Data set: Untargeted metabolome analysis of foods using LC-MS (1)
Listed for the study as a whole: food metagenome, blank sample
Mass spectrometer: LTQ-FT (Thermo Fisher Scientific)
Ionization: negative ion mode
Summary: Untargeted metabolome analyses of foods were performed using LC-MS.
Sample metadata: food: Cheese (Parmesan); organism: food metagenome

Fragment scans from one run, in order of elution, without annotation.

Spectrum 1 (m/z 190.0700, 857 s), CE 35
88.9293 | 71
145.9580 | 999

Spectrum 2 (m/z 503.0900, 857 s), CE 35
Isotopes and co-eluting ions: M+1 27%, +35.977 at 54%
268.8297 | 74
270.8494 | 57
395.2042 | 47
413.2171 | 853
414.1996 | 35
441.1623 | 59
442.1582 | 325
467.0108 | 152
485.1404 | 999
486.2804 | 47

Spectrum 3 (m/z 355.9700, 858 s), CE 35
240.1311 | 43
298.0360 | 999
337.9365 | 50

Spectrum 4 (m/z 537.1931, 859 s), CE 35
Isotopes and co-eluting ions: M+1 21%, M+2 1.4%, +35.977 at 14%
219.9590 | 406
226.0364 | 131
344.9385 | 806
387.2423 | 121
418.1655 | 64
420.8817 | 72
436.2306 | 999
446.2130 | 56
447.0339 | 447
501.1041 | 85

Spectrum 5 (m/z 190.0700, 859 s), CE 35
88.9497 | 67
146.0006 | 999

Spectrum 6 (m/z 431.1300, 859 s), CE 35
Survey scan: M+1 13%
190.0649 | 102
199.8757 | 64
218.0649 | 999
222.0349 | 102
240.1238 | 560
302.1801 | 72
341.1219 | 336
387.1292 | 51
395.0386 | 48
413.1601 | 322

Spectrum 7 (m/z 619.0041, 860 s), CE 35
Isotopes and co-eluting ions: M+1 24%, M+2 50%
500.9219 | 40
503.1546 | 999
507.0119 | 54
529.0590 | 62
558.7526 | 48
561.0421 | 734
580.3144 | 44
581.0881 | 57
582.2182 | 88
583.1423 | 290

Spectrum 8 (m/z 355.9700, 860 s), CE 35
240.0330 | 47
298.0525 | 999
338.0150 | 62

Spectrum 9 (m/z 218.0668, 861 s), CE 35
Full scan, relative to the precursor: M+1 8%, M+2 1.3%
88.9491 | 70
127.9642 | 664
146.0139 | 30
174.0921 | 56
199.9657 | 999

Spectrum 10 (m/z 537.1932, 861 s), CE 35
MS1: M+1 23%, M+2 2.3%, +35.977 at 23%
219.8387 | 243
226.1076 | 112
345.0387 | 460
418.1719 | 62
420.0839 | 67
421.0093 | 78
421.9541 | 76
436.1985 | 999
446.8208 | 368
501.0537 | 105

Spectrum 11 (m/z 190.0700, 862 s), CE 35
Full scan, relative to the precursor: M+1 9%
88.8955 | 72
145.9540 | 999

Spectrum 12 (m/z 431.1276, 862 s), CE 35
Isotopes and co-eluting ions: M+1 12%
127.9935 | 69
189.9936 | 83
200.1152 | 67
218.0439 | 999
222.0536 | 79
240.0813 | 576
302.1892 | 88
341.0822 | 329
387.1478 | 54
413.1366 | 340

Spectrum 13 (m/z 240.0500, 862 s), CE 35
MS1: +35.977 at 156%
127.9379 | 161
149.9189 | 162
167.9841 | 36
194.0015 | 52
222.0082 | 999

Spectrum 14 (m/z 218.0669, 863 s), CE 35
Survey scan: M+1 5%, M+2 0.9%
88.9289 | 79
127.9767 | 726
146.0303 | 29
174.0200 | 61
199.9716 | 999

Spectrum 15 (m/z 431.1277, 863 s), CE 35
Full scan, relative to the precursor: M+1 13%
127.9380 | 58
190.0237 | 110
200.0040 | 76
218.0604 | 999
222.0878 | 84
240.0441 | 588
302.1486 | 72
341.0704 | 284
387.1278 | 43
413.1981 | 371

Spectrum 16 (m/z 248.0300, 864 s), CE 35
146.0227 | 31
186.0154 | 32
189.9929 | 999
204.0204 | 222

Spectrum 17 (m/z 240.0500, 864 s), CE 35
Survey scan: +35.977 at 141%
127.9998 | 230
150.0240 | 177
168.0064 | 54
178.0954 | 26
194.0712 | 59
222.0588 | 999

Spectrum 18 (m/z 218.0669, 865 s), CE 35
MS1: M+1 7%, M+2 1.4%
88.9423 | 71
127.9492 | 627
145.9975 | 30
173.9572 | 64
199.9776 | 999

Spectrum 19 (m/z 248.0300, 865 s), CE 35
146.0295 | 32
146.9338 | 24
185.9915 | 41
189.9997 | 999
204.0168 | 285

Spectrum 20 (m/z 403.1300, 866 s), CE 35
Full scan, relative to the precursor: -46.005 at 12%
146.0684 | 176
190.1046 | 999
268.8878 | 147
270.8998 | 114
302.0781 | 85
341.1946 | 100
357.0589 | 54
359.2361 | 714
367.0257 | 66
385.2215 | 72

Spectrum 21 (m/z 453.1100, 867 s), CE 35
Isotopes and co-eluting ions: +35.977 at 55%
190.0866 | 43
326.7977 | 42
336.9280 | 60
352.2008 | 85
384.8461 | 41
391.1788 | 111
395.0339 | 57
409.2540 | 999
417.2016 | 78
435.1737 | 72

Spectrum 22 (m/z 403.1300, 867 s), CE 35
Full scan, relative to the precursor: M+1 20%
146.0291 | 195
190.0932 | 999
268.8867 | 96
270.7800 | 82
302.1117 | 78
315.1579 | 77
341.1951 | 146
345.1761 | 52
359.1977 | 739
367.0063 | 63

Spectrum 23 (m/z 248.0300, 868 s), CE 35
146.0786 | 35
147.0391 | 27
185.9436 | 34
189.9967 | 999
203.9697 | 265

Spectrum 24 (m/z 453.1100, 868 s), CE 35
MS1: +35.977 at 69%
302.0577 | 41
326.8557 | 43
341.1202 | 53
352.1068 | 74
363.0517 | 46
391.1486 | 110
395.0527 | 54
409.2656 | 999
417.2010 | 90
435.2542 | 72

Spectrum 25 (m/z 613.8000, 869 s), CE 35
341.3294 | 195
482.0557 | 394
494.8962 | 192
495.9506 | 227
496.9611 | 239
498.0457 | 296
523.9924 | 175
555.1069 | 207
576.9888 | 781
578.1612 | 999

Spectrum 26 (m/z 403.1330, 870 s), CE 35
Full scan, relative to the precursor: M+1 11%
146.0469 | 222
190.0823 | 999
268.8712 | 44
270.9697 | 65
302.0956 | 91
315.1912 | 63
341.1844 | 120
357.0281 | 33
359.2515 | 730
366.9603 | 38

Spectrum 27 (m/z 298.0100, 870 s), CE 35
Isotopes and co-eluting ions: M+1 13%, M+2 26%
145.9968 | 23
146.9203 | 23
168.0937 | 21
185.9684 | 176
207.9318 | 539
222.0324 | 98
236.0694 | 32
240.1202 | 902
280.0272 | 999

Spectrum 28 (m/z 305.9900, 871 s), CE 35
185.9102 | 39
188.0327 | 60
189.9761 | 536
245.1819 | 37
248.0306 | 999
262.0554 | 21
263.0548 | 70
269.9718 | 33
288.1958 | 28

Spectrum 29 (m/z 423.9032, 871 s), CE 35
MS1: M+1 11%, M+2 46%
190.0900 | 217
248.0693 | 327
306.0666 | 999
307.9789 | 988
355.8268 | 231
363.9557 | 240
365.9984 | 566
380.0087 | 220
385.8791 | 353
388.0171 | 764

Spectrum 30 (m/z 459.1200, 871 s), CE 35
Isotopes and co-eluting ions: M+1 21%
187.9493 | 134
218.1046 | 999
240.1173 | 213
248.1245 | 144
267.1245 | 134
330.1036 | 182
341.1057 | 787
342.9199 | 178
400.8656 | 129
423.1281 | 145

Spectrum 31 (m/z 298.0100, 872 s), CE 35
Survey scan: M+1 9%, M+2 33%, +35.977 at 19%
146.0288 | 61
146.9087 | 26
186.0502 | 258
208.0390 | 639
222.1138 | 100
236.0260 | 35
240.0782 | 895
280.1068 | 999

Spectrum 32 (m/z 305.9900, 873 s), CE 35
154.0779 | 23
185.9333 | 45
187.9578 | 81
189.9907 | 564
245.2701 | 31
247.9997 | 999
261.9158 | 25
263.1617 | 66
270.0297 | 29
288.1566 | 27

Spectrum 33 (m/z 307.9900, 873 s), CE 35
187.9181 | 51
190.0160 | 912
191.9428 | 89
216.9303 | 120
218.0672 | 63
240.0201 | 137
247.9759 | 998
250.0507 | 999
271.9422 | 83
289.9635 | 160

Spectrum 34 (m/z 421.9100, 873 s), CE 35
186.0292 | 46
190.0970 | 49
247.9586 | 221
270.9039 | 312
303.9791 | 125
305.9974 | 999
361.8688 | 64
364.0180 | 371
376.0276 | 73
385.9075 | 595

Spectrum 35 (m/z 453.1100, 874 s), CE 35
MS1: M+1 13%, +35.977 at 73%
190.0678 | 45
301.9138 | 78
336.7715 | 75
341.1252 | 59
352.2082 | 68
391.1060 | 59
395.0246 | 80
409.1584 | 999
417.2826 | 99
435.1964 | 86

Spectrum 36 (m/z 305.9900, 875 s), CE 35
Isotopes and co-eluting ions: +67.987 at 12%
186.0031 | 32
188.0374 | 83
190.1037 | 592
245.0974 | 33
248.1133 | 999
261.9500 | 31
263.2140 | 58

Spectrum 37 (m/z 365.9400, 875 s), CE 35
215.0057 | 30
234.1740 | 20
240.0345 | 30
248.0101 | 999
250.1028 | 529
298.0757 | 67
305.2516 | 28
305.8991 | 32
308.0280 | 79
330.0037 | 47

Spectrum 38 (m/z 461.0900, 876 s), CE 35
190.0979 | 440
204.0788 | 58
247.9868 | 681
326.7813 | 92
328.8662 | 102
341.0650 | 99
403.1759 | 999
416.7587 | 66
425.1234 | 159
442.3585 | 56

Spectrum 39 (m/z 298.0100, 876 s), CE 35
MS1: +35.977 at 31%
146.0694 | 56
146.9784 | 48
167.9164 | 34
185.9038 | 253
207.9575 | 593
222.0286 | 90
226.0117 | 30
236.0433 | 33
240.0645 | 999
280.0436 | 986

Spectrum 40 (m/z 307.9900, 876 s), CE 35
94.9221 | 58
145.9636 | 46
188.0189 | 54
190.1172 | 891
216.9622 | 118
240.1432 | 172
248.0009 | 851
249.9911 | 999
263.9199 | 48
290.0937 | 71

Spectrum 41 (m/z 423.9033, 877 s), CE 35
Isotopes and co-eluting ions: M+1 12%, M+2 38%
248.0521 | 296
272.8548 | 285
306.1087 | 999
307.3662 | 158
308.0471 | 790
355.9594 | 214
363.9489 | 260
365.9057 | 598
385.9590 | 314
387.9961 | 934

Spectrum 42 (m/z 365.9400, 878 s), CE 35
215.0882 | 27
240.0142 | 35
248.0674 | 999
250.0893 | 506
298.1427 | 72
305.1991 | 53
308.1125 | 25
320.0517 | 50
330.0610 | 51
347.7462 | 34

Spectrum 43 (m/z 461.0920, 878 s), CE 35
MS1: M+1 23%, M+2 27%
146.0221 | 106
190.0297 | 553
248.0208 | 772
328.6773 | 89
341.2216 | 103
342.9726 | 70
403.1434 | 999
414.9769 | 133
424.4745 | 67
425.2669 | 69

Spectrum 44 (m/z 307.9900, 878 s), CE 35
145.9888 | 56
190.0972 | 889
192.0994 | 79
217.0728 | 143
217.9467 | 48
240.0670 | 178
247.9733 | 735
250.0384 | 999
264.0700 | 39
289.9446 | 63

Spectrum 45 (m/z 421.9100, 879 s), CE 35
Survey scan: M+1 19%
248.0212 | 230
268.7439 | 84
270.7743 | 444
303.8436 | 134
306.0615 | 999
353.8616 | 86
363.9499 | 549
376.0960 | 110
385.2101 | 77
386.0363 | 636

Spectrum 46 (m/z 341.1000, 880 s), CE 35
102.0139 | 22
146.0547 | 206
190.0163 | 999
225.0722 | 31
240.1137 | 26
266.8748 | 67
272.9106 | 85
279.0648 | 26
282.9599 | 53
297.2283 | 333

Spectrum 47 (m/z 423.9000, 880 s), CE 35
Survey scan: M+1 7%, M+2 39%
247.9401 | 195
305.9614 | 999
307.2211 | 183
308.0773 | 997
356.0370 | 205
363.9095 | 238
365.9119 | 710
377.8587 | 176
385.9681 | 216
388.0688 | 875

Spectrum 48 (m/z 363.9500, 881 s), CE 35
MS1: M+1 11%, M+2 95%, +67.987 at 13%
185.9996 | 21
212.1270 | 27
212.9103 | 21
248.0779 | 999
304.0707 | 55
305.3200 | 72
306.0038 | 45
318.0306 | 52
319.9971 | 39
346.0255 | 55

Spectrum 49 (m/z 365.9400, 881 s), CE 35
240.1429 | 47
248.0878 | 999
250.1449 | 489
275.0770 | 26
298.0305 | 91
305.1964 | 26
308.1540 | 46
321.2828 | 32
322.2030 | 53
330.0652 | 66

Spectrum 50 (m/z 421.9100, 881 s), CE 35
185.9874 | 104
190.0809 | 83
248.0796 | 234
270.9116 | 420
303.7817 | 145
306.0353 | 999
361.2128 | 57
364.0325 | 360
376.1043 | 114
385.7962 | 621

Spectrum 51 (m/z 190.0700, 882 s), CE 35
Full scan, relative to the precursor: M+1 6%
88.9909 | 62
145.9556 | 999

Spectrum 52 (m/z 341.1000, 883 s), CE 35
145.9586 | 188
190.0893 | 999
266.9782 | 77
272.8487 | 74
297.1219 | 349
305.1091 | 29

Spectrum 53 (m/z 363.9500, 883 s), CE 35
212.9116 | 54
245.9755 | 62
248.0842 | 999
295.8573 | 41
303.9072 | 90
305.2675 | 93
305.9613 | 91
318.1408 | 48
327.9954 | 44
346.1778 | 79

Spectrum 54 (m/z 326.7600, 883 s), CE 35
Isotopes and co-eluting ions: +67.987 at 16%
176.0489 | 34
200.9502 | 64
215.0224 | 32
267.0382 | 277
268.7506 | 999
282.0339 | 21
283.1740 | 31
289.7791 | 27
290.9570 | 56

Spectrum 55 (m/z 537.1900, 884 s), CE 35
266.9152 | 31
268.8536 | 52
388.0086 | 37
418.1917 | 35
419.9985 | 48
421.0187 | 64
421.7672 | 86
436.2888 | 999
499.3039 | 36
500.7285 | 68

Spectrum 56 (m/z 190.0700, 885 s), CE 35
88.8650 | 63
145.9356 | 999

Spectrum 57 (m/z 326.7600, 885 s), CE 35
92.9710 | 36
146.9737 | 37
200.9935 | 114
208.8443 | 134
210.8393 | 215
214.9400 | 89
257.9779 | 51
267.0151 | 345
268.7874 | 999
283.2531 | 48

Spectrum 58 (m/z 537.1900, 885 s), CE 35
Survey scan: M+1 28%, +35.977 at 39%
266.8686 | 40
376.2313 | 31
418.1619 | 30
419.2414 | 27
420.0172 | 56
421.0768 | 34
421.9788 | 77
436.2653 | 999
492.4852 | 32
500.9638 | 54

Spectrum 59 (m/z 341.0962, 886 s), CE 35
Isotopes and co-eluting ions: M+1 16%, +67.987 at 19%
145.9573 | 217
190.0844 | 999
225.0291 | 33
266.7941 | 95
272.9106 | 110
282.9760 | 50
297.1205 | 377
304.9916 | 30

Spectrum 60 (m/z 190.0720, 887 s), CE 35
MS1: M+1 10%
88.8813 | 69
145.9613 | 999

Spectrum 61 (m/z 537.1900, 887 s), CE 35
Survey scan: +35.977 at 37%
268.8568 | 36
418.2348 | 71
420.0571 | 49
421.3058 | 95
422.0644 | 95
436.2371 | 999
446.8276 | 59
499.1985 | 48
500.9063 | 86
519.3214 | 41

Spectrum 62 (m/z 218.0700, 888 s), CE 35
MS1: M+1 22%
128.0731 | 595
145.9935 | 26
173.9972 | 65
200.0316 | 999

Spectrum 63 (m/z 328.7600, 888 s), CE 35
210.7652 | 159
212.1459 | 76
212.9778 | 78
217.1067 | 51
259.8019 | 47
268.7213 | 473
270.8457 | 999
284.1934 | 42
285.0843 | 42
293.0679 | 132

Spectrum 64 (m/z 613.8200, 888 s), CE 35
462.0806 | 302
481.7162 | 397
495.1396 | 430
553.7762 | 271
554.9113 | 393
556.0046 | 369
567.3063 | 404
567.9304 | 734
577.2769 | 999
578.1551 | 983

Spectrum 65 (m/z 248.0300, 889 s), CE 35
145.9941 | 38
146.9891 | 23
186.0122 | 27
190.1059 | 999
203.9426 | 300

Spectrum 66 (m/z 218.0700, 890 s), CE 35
128.0041 | 584
146.0525 | 36
174.0416 | 78
200.0510 | 999

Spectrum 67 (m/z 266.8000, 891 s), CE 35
92.8865 | 74
128.0939 | 59
148.8534 | 46
150.8499 | 218
154.1168 | 22
198.9262 | 34
208.8039 | 999
223.1664 | 188
231.0020 | 22
249.1022 | 737

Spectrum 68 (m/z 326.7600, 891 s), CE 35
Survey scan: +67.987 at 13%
146.9343 | 58
176.0597 | 35
201.1554 | 84
208.9829 | 81
210.9383 | 208
267.0527 | 529
268.3368 | 280
268.9594 | 999
281.2788 | 33
289.0970 | 27

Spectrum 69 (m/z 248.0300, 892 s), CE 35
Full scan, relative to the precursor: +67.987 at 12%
146.0462 | 33
146.9372 | 22
185.9921 | 37
189.9919 | 999
202.0340 | 23
204.0076 | 264

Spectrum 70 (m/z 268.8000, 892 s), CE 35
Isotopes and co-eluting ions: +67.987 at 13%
92.8694 | 57
94.8615 | 53
150.8446 | 113
152.8628 | 196
200.9600 | 27
208.8671 | 237
210.7913 | 999
250.1700 | 79

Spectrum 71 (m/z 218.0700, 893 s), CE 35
128.0329 | 353
145.9749 | 36
173.9613 | 67
200.0068 | 999

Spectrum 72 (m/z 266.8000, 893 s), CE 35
128.0395 | 43
149.0081 | 36
149.9718 | 21
150.8666 | 182
199.0099 | 39
208.8764 | 999
221.0448 | 35
223.1579 | 189
249.0912 | 679

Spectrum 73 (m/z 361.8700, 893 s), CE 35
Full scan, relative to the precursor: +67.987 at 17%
185.9992 | 349
188.0203 | 131
210.8757 | 719
243.8955 | 517
245.2983 | 232
246.0319 | 667
250.1203 | 181
302.0483 | 279
303.3411 | 433
303.9682 | 999

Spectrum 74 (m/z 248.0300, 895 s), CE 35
145.9951 | 45
186.0127 | 32
188.0118 | 22
190.0041 | 999
201.9300 | 21
203.9843 | 254

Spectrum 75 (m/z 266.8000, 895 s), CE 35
127.9973 | 53
146.9793 | 24
148.9558 | 42
150.9187 | 232
198.9028 | 59
208.8887 | 999
221.1411 | 24
223.1538 | 225
249.1373 | 853

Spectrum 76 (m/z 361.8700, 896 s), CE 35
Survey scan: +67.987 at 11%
186.0032 | 298
210.8141 | 549
244.0469 | 596
244.9348 | 142
245.9395 | 554
249.9900 | 298
293.0986 | 133
301.8464 | 588
303.8529 | 999
315.1927 | 150

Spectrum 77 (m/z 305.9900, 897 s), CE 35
154.0100 | 28
186.0102 | 137
187.9237 | 259
190.1142 | 645
238.0283 | 79
245.1451 | 39
248.0987 | 999
263.1763 | 127
270.0985 | 43
286.9821 | 35

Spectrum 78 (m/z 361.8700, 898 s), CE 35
185.9967 | 238
210.8189 | 465
243.9727 | 479
245.2551 | 147
246.0438 | 610
250.0191 | 140
302.0334 | 330
303.2581 | 140
303.9316 | 999
325.9292 | 142

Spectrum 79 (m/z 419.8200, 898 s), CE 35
186.0441 | 139
266.9948 | 73
268.7258 | 999
301.8622 | 301
303.9608 | 333
307.1171 | 100
361.0369 | 96
362.0511 | 251
383.1111 | 74
383.9912 | 105

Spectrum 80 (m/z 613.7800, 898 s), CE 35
494.9926 | 729
496.9584 | 653
497.8591 | 510
522.9870 | 336
555.0469 | 477
566.8868 | 511
567.8459 | 595
575.5316 | 404
576.9681 | 874
578.1354 | 999

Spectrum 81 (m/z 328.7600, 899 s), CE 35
176.0492 | 43
210.8983 | 208
211.9568 | 55
212.8876 | 112
261.0154 | 47
268.3108 | 152
268.9242 | 384
270.7766 | 999
285.0974 | 66
292.9744 | 59

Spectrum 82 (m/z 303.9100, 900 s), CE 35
186.0572 | 999
188.0293 | 444
191.1283 | 50
216.1150 | 31
242.1149 | 62
245.1201 | 140
246.0748 | 72
260.0922 | 70
267.0699 | 111
268.1141 | 81

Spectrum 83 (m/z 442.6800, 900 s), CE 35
208.9626 | 156
248.2112 | 193
266.9650 | 249
268.7936 | 380
296.1343 | 242
324.9283 | 644
326.3575 | 397
326.9719 | 999
384.9893 | 169
407.1188 | 196

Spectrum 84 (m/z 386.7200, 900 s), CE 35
218.0567 | 82
266.9638 | 142
268.7442 | 999
270.1632 | 114
270.9314 | 993
318.9199 | 178
324.0580 | 108
349.9134 | 167
350.9935 | 189
368.2143 | 88

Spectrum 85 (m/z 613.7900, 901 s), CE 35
481.9335 | 310
493.8719 | 275
495.8545 | 261
497.0056 | 605
553.0608 | 279
566.9253 | 750
567.9288 | 418
575.0577 | 327
576.8663 | 838
578.1214 | 999

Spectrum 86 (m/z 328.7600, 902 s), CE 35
210.8706 | 126
211.8899 | 49
212.8553 | 105
217.1267 | 55
260.7250 | 47
268.2784 | 116
268.8994 | 405
270.7827 | 999
281.9807 | 58
293.0310 | 53

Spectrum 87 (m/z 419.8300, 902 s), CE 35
186.0324 | 109
268.8424 | 999
301.9881 | 199
303.9412 | 285
352.0807 | 95
359.0811 | 76
361.9492 | 253
374.0279 | 98
383.0896 | 85
384.0630 | 145

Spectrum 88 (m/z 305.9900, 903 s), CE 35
146.0200 | 51
154.0077 | 70
186.0687 | 112
188.0465 | 296
190.0906 | 519
237.9197 | 98
248.1064 | 999
260.0287 | 40
263.1578 | 93
287.0724 | 48

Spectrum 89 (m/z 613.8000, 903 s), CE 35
495.0312 | 689
497.1727 | 680
498.0183 | 305
523.4311 | 352
555.2333 | 619
556.0589 | 244
566.8604 | 524
567.8757 | 583
576.5562 | 387
578.2667 | 999

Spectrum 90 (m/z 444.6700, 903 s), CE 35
268.8265 | 118
326.7203 | 509
328.7342 | 999
376.0180 | 122
377.0255 | 161
386.8899 | 123
398.0631 | 121
398.9212 | 193
408.0242 | 116
408.9877 | 180

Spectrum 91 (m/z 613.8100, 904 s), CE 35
461.9602 | 241
484.0084 | 150
494.9790 | 400
495.8262 | 352
498.0346 | 285
567.2324 | 487
567.9660 | 422
574.9346 | 243
576.9089 | 620
578.0134 | 999

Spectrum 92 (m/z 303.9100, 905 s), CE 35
94.8599 | 46
185.9605 | 999
187.9813 | 588
191.0406 | 58
235.9697 | 58
245.0604 | 140
246.1801 | 64
260.1624 | 67
267.2545 | 99
268.0730 | 53

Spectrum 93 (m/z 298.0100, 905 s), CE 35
146.0403 | 346
146.9700 | 152
167.9845 | 140
185.9514 | 999
208.0503 | 354
221.9339 | 133
240.0341 | 893
262.1848 | 78
279.0389 | 209
280.0148 | 942

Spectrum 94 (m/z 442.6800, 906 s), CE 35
209.1790 | 227
242.1670 | 184
267.0265 | 144
268.8061 | 353
324.7423 | 397
326.7026 | 999
330.9308 | 117
385.1470 | 205
396.0844 | 127
406.0879 | 108

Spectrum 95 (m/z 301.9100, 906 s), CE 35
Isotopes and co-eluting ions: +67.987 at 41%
146.1156 | 33
185.9298 | 999
189.9701 | 344
234.0301 | 21
241.9876 | 41
243.8674 | 38
256.0541 | 80
258.1149 | 40
283.0375 | 40
284.1045 | 66

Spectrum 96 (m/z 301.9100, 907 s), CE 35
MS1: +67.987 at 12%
145.8706 | 38
186.0038 | 999
190.1067 | 224
241.9974 | 20
256.0783 | 61
258.2152 | 26
284.1418 | 79

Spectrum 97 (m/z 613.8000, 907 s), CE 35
497.0594 | 221
497.9338 | 282
545.6627 | 257
555.9750 | 401
566.8765 | 540
567.8243 | 999
575.0259 | 371
576.9135 | 382
577.8888 | 497
578.5128 | 329

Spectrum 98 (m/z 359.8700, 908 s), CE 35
185.9144 | 281
190.1139 | 337
208.8510 | 443
243.9505 | 799
248.0352 | 173
292.0222 | 186
300.0464 | 199
302.1029 | 999
317.1969 | 204
323.9697 | 201

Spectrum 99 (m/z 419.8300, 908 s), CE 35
186.0182 | 138
268.8490 | 999
302.0050 | 139
302.9916 | 81
303.9478 | 229
307.1518 | 84
352.0875 | 109
360.2106 | 63
361.9865 | 249
384.1720 | 72

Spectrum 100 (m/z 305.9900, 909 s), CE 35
94.8776 | 35
154.0869 | 113
186.0565 | 162
187.9789 | 401
190.0831 | 383
237.9503 | 76
247.9999 | 999
262.0298 | 38
263.1789 | 90
269.9852 | 91
